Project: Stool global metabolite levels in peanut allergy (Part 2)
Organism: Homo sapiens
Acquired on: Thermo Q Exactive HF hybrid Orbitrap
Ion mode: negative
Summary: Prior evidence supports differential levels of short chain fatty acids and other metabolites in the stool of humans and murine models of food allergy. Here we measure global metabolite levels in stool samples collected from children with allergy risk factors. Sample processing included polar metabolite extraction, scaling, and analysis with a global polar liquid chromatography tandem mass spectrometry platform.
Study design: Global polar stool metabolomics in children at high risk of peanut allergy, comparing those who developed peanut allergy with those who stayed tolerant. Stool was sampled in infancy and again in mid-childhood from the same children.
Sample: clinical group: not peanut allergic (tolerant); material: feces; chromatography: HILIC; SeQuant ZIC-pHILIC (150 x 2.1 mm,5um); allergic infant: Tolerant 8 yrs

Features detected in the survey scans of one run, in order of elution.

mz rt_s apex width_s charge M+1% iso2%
395.210 178 7.3e4 14 - - -
321.172 178 7.3e4 18 - - -
255.197 178 6.5e4 11 - - -
311.724 178 6.4e4 15 - - -
289.661 178 5.8e4 9 - - -
499.309 178 5.5e4 17 - - -
295.192 178 5.4e4 12 - - -
312.037 178 4.8e4 9 - - -
531.369 178 4.5e4 17 - - -
529.321 178 3.8e4 15 - - -
216.144 180 2.1e5 17 2 34 -
218.160 180 2.0e5 17 2 26 -
185.154 180 1.9e5 11 - - -
267.698 180 1.7e5 19 - - -
267.133 180 1.7e5 26 - - -
433.296 180 1.5e5 27 - - -
229.152 180 1.4e5 19 - - -
201.104 180 1.3e5 14 - - -
533.384 180 1.2e5 23 1 48 -
226.112 180 1.1e5 16 - - -
409.296 180 1.0e5 18 - - -
552.399 180 9.5e4 21 - - -
333.208 180 8.1e4 14 - - -
197.073 180 8.0e4 16 - - -
210.107 180 7.6e4 10 - - -
403.216 180 6.4e4 14 - - -
493.354 180 4.9e4 12 - - -
437.327 180 4.5e4 11 - - -
579.426 180 3.7e4 11 - - -
197.154 181 9.6e4 13 - - -
243.196 181 9.3e4 13 - - -
256.141 181 9.2e4 19 - - -
208.112 181 6.1e4 14 - - -
231.669 181 5.6e4 16 - - -
347.186 181 4.7e4 9 - - -
264.173 181 4.6e4 12 - - -
345.211 183 1.9e5 15 - - -
254.125 183 7.6e4 19 - - -
276.139 183 4.9e4 17 - - -
475.306 185 2.1e5 28 - - -
215.165 185 1.9e5 16 - - -
233.120 185 1.5e5 15 - - -
415.216 185 1.4e5 20 - - -
531.299 185 1.4e5 16 - - -
345.101 185 1.2e5 11 - - -
194.096 185 1.2e5 19 - - -
506.357 185 1.1e5 23 - - -
433.259 185 1.1e5 11 - - -
232.112 185 9.7e4 15 - - -
144.975 185 9.6e4 13 - - -
523.328 185 8.2e4 19 - - -
357.265 185 6.7e4 17 - - -
345.218 186 2.1e5 14 - - -
265.181 186 1.9e5 13 - - -
298.145 186 1.8e5 17 - - -
232.077 186 1.2e5 17 - - -
285.207 186 1.2e5 14 - - -
207.104 186 1.1e5 15 - - -
310.215 186 1.1e5 13 - - -
276.197 186 9.5e4 14 - - -
263.194 186 8.9e4 20 - - -
114.935 186 7.5e4 25 - - -
267.635 186 7.3e4 19 - - -
343.203 186 6.8e4 12 - - -
294.649 186 6.5e4 8 - - -
295.192 186 6.3e4 14 - - -
525.380 188 2.2e5 25 1 39 -
227.165 188 2.0e5 24 2 41 -
255.133 188 1.6e5 25 - - -
188.096 188 1.5e5 15 - - -
169.123 188 1.4e5 12 - - -
180.089 188 1.3e5 13 - - -
319.220 188 1.2e5 24 - - -
250.157 188 9.7e4 21 - - -
215.102 188 8.0e4 23 - - -
433.332 188 7.7e4 11 - - -
385.239 188 7.3e4 12 - - -
261.102 188 6.5e4 9 - - -
568.393 188 6.4e4 15 - - -
337.239 190 2.2e5 24 - - -
249.178 190 2.1e5 21 - - -
549.379 190 2.1e5 30 - - -
106.040 190 2.0e5 19 - - -
404.292 190 1.9e5 13 - - -
297.207 190 1.9e5 25 2 41 -
296.199 190 1.4e5 33 - - -
565.375 190 1.4e5 19 - - -
317.176 190 1.2e5 12 - - -
305.205 190 1.1e5 17 - - -
517.317 190 1.0e5 23 - - -
567.300 190 1.0e5 35 - - -
443.174 190 9.9e4 17 - - -
262.168 190 9.7e4 15 - - -
223.118 190 8.9e4 16 - - -
392.279 190 8.9e4 7 - - -
245.165 190 8.3e4 22 - - -
406.309 190 7.1e4 13 - - -
292.197 192 2.4e5 21 - - -
178.083 192 2.1e5 13 - - -
196.128 192 1.9e5 19 - - -
237.080 192 1.9e5 15 - - -
317.151 192 1.6e5 13 - - -
418.214 192 1.6e5 17 - - -
258.155 192 1.4e5 38 - - -
342.240 192 1.4e5 14 - - -
535.328 192 1.3e5 38 - - -
165.040 192 1.3e5 10 - - -
357.174 192 1.3e5 11 - - -
201.113 192 1.1e5 12 - - -
272.171 192 1.1e5 21 - - -
210.144 192 1.1e5 15 - - -
491.338 192 1.1e5 29 - - -
291.691 192 1.1e5 13 - - -
254.171 192 1.1e5 34 - - -
280.168 192 1.1e5 18 - - -
287.223 192 1.0e5 10 - - -
121.029 192 9.1e4 15 - - -
476.310 192 8.2e4 21 - - -
227.092 194 2.0e5 12 - - -
445.190 194 2.0e5 19 - - -
366.174 194 1.6e5 12 - - -
300.160 194 1.3e5 15 - - -
379.249 194 1.1e5 33 - - -
329.176 194 1.0e5 33 - - -
195.121 194 8.9e4 12 - - -
87.044 194 7.5e4 21 - - -
389.128 196 2.2e5 17 - - -
259.181 196 2.1e5 26 - - -
236.142 196 1.5e5 22 - - -
205.604 196 1.5e5 18 - - -
247.233 196 1.5e5 17 - - -
219.150 196 1.4e5 31 - - -
165.979 196 1.3e5 14 - - -
206.612 196 1.2e5 18 - - -
232.157 196 1.1e5 28 - - -
191.136 196 9.1e4 12 - - -
411.275 196 8.9e4 29 - - -
285.182 196 8.5e4 10 - - -
519.333 198 2.5e5 32 - - -
231.149 198 1.9e5 22 - - -
447.275 198 1.9e5 19 - - -
266.152 198 1.8e5 25 - - -
290.182 198 1.8e5 21 - - -
270.179 198 1.6e5 21 - - -
492.305 198 1.5e5 21 - - -
335.198 198 1.4e5 8 - - -
206.096 198 1.4e5 17 - - -
477.261 198 1.3e5 15 - - -
427.306 198 1.1e5 21 - - -
209.102 198 1.1e5 14 - - -
541.375 200 2.2e5 20 - - -
193.088 200 2.2e5 18 - - -
233.621 200 2.1e5 12 - - -
567.390 200 2.0e5 25 - - -
492.278 200 2.0e5 16 - - -
403.249 200 1.9e5 20 - - -
296.255 200 1.9e5 12 - - -
448.307 200 1.9e5 12 - - -
209.045 200 1.7e5 14 - - -
276.165 200 1.7e5 35 - - -
296.071 200 1.6e5 12 - - -
220.076 200 1.6e5 18 - - -
479.302 200 1.5e5 32 - - -
283.129 200 1.4e5 10 - - -
276.161 200 1.1e5 8 - - -
289.173 200 8.0e4 25 - - -
471.348 202 2.4e5 23 1 39 -
130.086 202 1.9e5 12 - - -
188.113 202 1.7e5 24 - - -
290.136 202 1.5e5 18 - - -
312.145 202 1.4e5 10 - - -
401.254 202 1.3e5 16 - - -
242.160 202 1.2e5 14 - - -
253.646 202 1.2e5 21 - - -
318.212 202 1.1e5 27 - - -
249.160 202 9.6e4 12 - - -
182.112 204 2.4e5 14 - - -
443.301 204 2.3e5 23 - - -
93.033 204 2.3e5 29 - - -
211.097 204 2.3e5 16 - - -
783.578 204 2.1e5 8 - - -
467.243 204 2.1e5 10 - - -
501.323 204 1.9e5 23 - - -
180.080 204 1.8e5 16 - - -
214.108 204 1.7e5 12 - - -
275.157 204 1.6e5 27 - - -
299.150 204 1.6e5 8 - - -
365.233 204 1.6e5 12 - - -
461.291 204 1.6e5 21 - - -
538.347 204 1.3e5 21 - - -
349.202 204 1.2e5 27 - - -
251.092 204 1.2e5 20 - - -
351.182 204 1.2e5 12 - - -
377.233 204 1.2e5 18 - - -
553.339 204 1.2e5 23 - - -
337.159 204 1.1e5 12 - - -
100.985 204 1.1e5 19 - - -
142.099 206 2.4e5 12 - - -
221.648 206 2.2e5 16 - - -
335.187 206 2.1e5 12 - - -
409.190 206 1.9e5 18 - - -
227.071 206 1.9e5 27 - - -
589.304 206 1.0e5 12 - - -
186.080 208 2.1e5 10 - - -
237.113 208 1.5e5 10 - - -
194.988 208 1.4e5 8 - - -
435.312 208 1.4e5 12 - - -
333.171 208 1.3e5 14 - - -
220.179 208 1.1e5 10 - - -
195.102 208 9.4e4 12 - - -
252.137 208 9.1e4 14 - - -
470.320 210 2.1e5 21 - - -
218.141 210 2.0e5 23 - - -
217.115 210 2.0e5 19 - - -
373.260 210 1.9e5 25 - - -
303.218 210 1.8e5 14 - - -
225.076 210 1.1e5 75 - - -
309.098 210 1.0e5 14 - - -
248.152 210 8.9e4 21 - - -
297.134 210 8.6e4 19 - - -
281.140 210 8.4e4 19 - - -
175.105 212 2.5e5 14 - - -
264.165 212 2.5e5 14 - - -
239.055 212 2.5e5 16 - - -
540.362 212 2.1e5 25 - - -
365.197 212 2.1e5 27 - - -
207.086 212 2.1e5 23 - - -
310.109 212 2.0e5 8 - - -
159.059 212 2.0e5 10 - - -
199.097 212 2.0e5 8 - - -
239.147 212 1.9e5 25 - - -
555.354 212 1.9e5 10 - - -
224.092 212 1.9e5 10 - - -
199.590 212 1.9e5 29 - - -
409.260 212 1.8e5 13 - - -
211.115 212 1.8e5 11 - - -
339.218 212 1.7e5 10 - - -
383.244 212 1.7e5 10 - - -
237.077 212 1.7e5 18 - - -
385.223 212 1.6e5 19 - - -
183.120 212 1.6e5 12 - - -
341.197 212 1.6e5 38 - - -
189.102 212 1.6e5 11 - - -
238.139 212 1.6e5 33 - - -
383.207 212 1.6e5 13 - - -
279.087 212 1.5e5 23 - - -
281.103 212 1.5e5 12 - - -
247.144 212 1.5e5 14 - - -
262.167 212 1.5e5 12 - - -
192.081 212 1.4e5 14 - - -
291.171 212 1.4e5 18 - - -
107.881 212 1.3e5 14 - - -
263.130 213 2.5e5 8 - - -
208.093 213 2.4e5 11 - - -
243.123 213 2.4e5 8 - - -
507.296 213 2.4e5 10 - - -
367.212 213 2.3e5 30 - - -
481.280 213 2.3e5 21 - - -
225.131 213 2.2e5 14 - - -
463.270 213 2.2e5 22 - - -
275.186 213 2.1e5 8 - - -
220.120 213 2.1e5 10 - - -
329.161 213 2.1e5 12 - - -
267.087 213 2.1e5 34 - - -
457.280 213 2.1e5 14 - - -
201.112 213 2.0e5 12 - - -
415.270 213 2.0e5 8 - - -
181.050 213 2.0e5 10 - - -
399.185 213 2.0e5 31 - - -
182.094 213 1.9e5 10 - - -
393.228 213 1.9e5 8 - - -
197.081 213 1.9e5 9 - - -
177.102 213 1.9e5 9 - - -
287.186 213 1.8e5 11 - - -
291.144 213 1.7e5 38 - - -
181.087 213 1.7e5 11 - - -
168.097 213 1.7e5 10 - - -
77.945 213 1.5e5 20 - - -
295.130 213 1.4e5 6 - - -
157.086 213 1.2e5 8 - - -
301.166 213 1.2e5 11 - - -
86.365 213 1.0e5 18 - - -
198.080 213 8.4e4 15 - - -
301.138 213 7.6e4 15 - - -
313.165 215 2.5e5 15 - - -
261.161 215 2.3e5 13 - - -
113.028 215 2.1e5 13 - - -
213.113 215 2.1e5 17 - - -
243.115 215 2.0e5 10 - - -
206.078 215 1.9e5 12 - - -
455.265 215 1.8e5 22 - - -
234.629 215 1.6e5 8 - - -
117.048 215 1.6e5 8 - - -
113.247 215 1.5e5 8 - - -
262.149 215 1.5e5 23 - - -
253.108 215 1.4e5 26 - - -
112.970 215 1.4e5 14 - - -
407.244 215 1.4e5 8 - - -
241.072 215 1.3e5 14 - - -
361.223 215 1.2e5 15 - - -
113.002 215 8.9e4 9 - - -
218.049 215 8.8e4 11 - - -
160.426 217 1.9e5 7 - - -
467.337 217 1.5e5 21 - - -
251.129 217 1.3e5 8 - - -
184.446 217 1.2e5 8 - - -
313.202 217 1.1e5 21 - - -
217.108 217 1.0e5 23 - - -
510.315 219 1.6e5 19 - - -
166.053 219 1.3e5 9 - - -
116.071 219 1.3e5 7 - - -
316.187 219 1.0e5 9 - - -
159.754 219 9.0e4 11 - - -
159.059 219 8.3e4 10 - - -
392.120 219 7.3e4 17 - - -
155.095 221 1.0e5 11 - - -
274.166 221 1.0e5 29 - - -
117.048 221 7.7e4 5 - - -
183.065 221 7.3e4 25 - - -
183.114 221 6.9e4 8 - - -
171.138 221 6.6e4 9 - - -
193.050 223 9.2e4 15 - - -
160.761 223 8.5e4 10 - - -
151.039 223 8.0e4 7 - - -
141.055 223 6.2e4 8 - - -
144.045 224 1.5e5 10 - - -
330.106 224 1.3e5 17 - - -
116.071 224 1.2e5 10 - - -
120.068 224 8.9e4 11 - - -
197.968 224 8.0e4 22 - - -
468.340 224 6.2e4 12 - - -
307.072 224 5.0e4 7 - - -
178.442 226 2.0e5 8 - - -
169.433 226 1.5e5 12 - - -
209.082 226 8.7e4 16 - - -
299.150 227 1.7e5 55 - - -
130.087 227 1.3e5 23 - - -
262.072 227 6.2e4 20 - - -
137.024 227 6.1e4 12 - - -
126.055 227 4.9e4 15 - - -
157.086 227 4.9e4 7 - - -
238.108 227 4.3e4 23 - - -
271.118 227 4.3e4 18 - - -
145.079 227 3.6e4 20 - - -
133.048 228 1.4e5 8 - - -
171.139 228 7.2e4 13 - - -
345.134 228 6.5e4 14 - - -
167.034 228 5.2e4 9 - - -
123.044 228 5.2e4 17 - - -
85.028 228 5.2e4 9 - - -
282.581 228 5.1e4 6 - - -
287.187 228 4.8e4 5 - - -
203.056 228 4.7e4 16 - - -
101.023 228 4.4e4 8 - - -
211.097 228 3.8e4 10 - - -
132.072 228 3.7e4 8 - - -
120.068 229 1.1e5 8 - - -
137.060 229 1.0e5 12 - - -
122.032 229 7.6e4 14 - - -
188.064 229 4.7e4 12 - - -
114.055 229 4.0e4 10 - - -
232.641 229 3.8e4 8 - - -
234.611 231 2.0e5 38 2 38 -
169.770 231 1.9e5 7 - - -
151.039 231 1.2e5 9 - - -
208.061 231 1.2e5 28 - - -
90.970 231 8.4e4 19 - - -
227.140 231 7.5e4 15 - - -
274.167 231 7.2e4 17 - - -
233.093 231 6.4e4 13 - - -
123.901 231 6.3e4 21 - - -
265.072 231 5.6e4 26 - - -
206.123 231 5.5e4 9 - - -
235.170 231 5.1e4 9 - - -
293.150 231 4.9e4 11 - - -
226.018 231 4.8e4 19 - - -
182.027 231 4.0e4 10 - - -
169.086 231 3.7e4 16 - - -
179.035 231 3.7e4 14 - - -
242.147 231 3.7e4 10 - - -
129.091 231 3.6e4 9 - - -
160.427 232 1.1e5 18 - - -
129.055 232 9.9e4 9 - - -
146.423 232 9.1e4 27 - - -
149.089 232 7.1e4 12 - - -
92.020 232 6.1e4 22 - - -
452.159 232 4.5e4 19 - - -
143.107 233 1.3e5 19 - - -
161.986 233 1.3e5 11 - - -
115.039 233 7.2e4 24 - - -
125.060 233 4.7e4 22 - - -
357.214 233 3.6e4 18 - - -
149.000 233 3.5e4 7 - - -
157.123 235 1.3e5 25 - - -
300.352 235 1.1e5 9 - - -
137.060 235 6.9e4 7 - - -
239.093 235 6.6e4 13 - - -
232.139 235 6.3e4 18 - - -
242.103 235 5.1e4 8 - - -
93.000 235 5.0e4 16 - - -
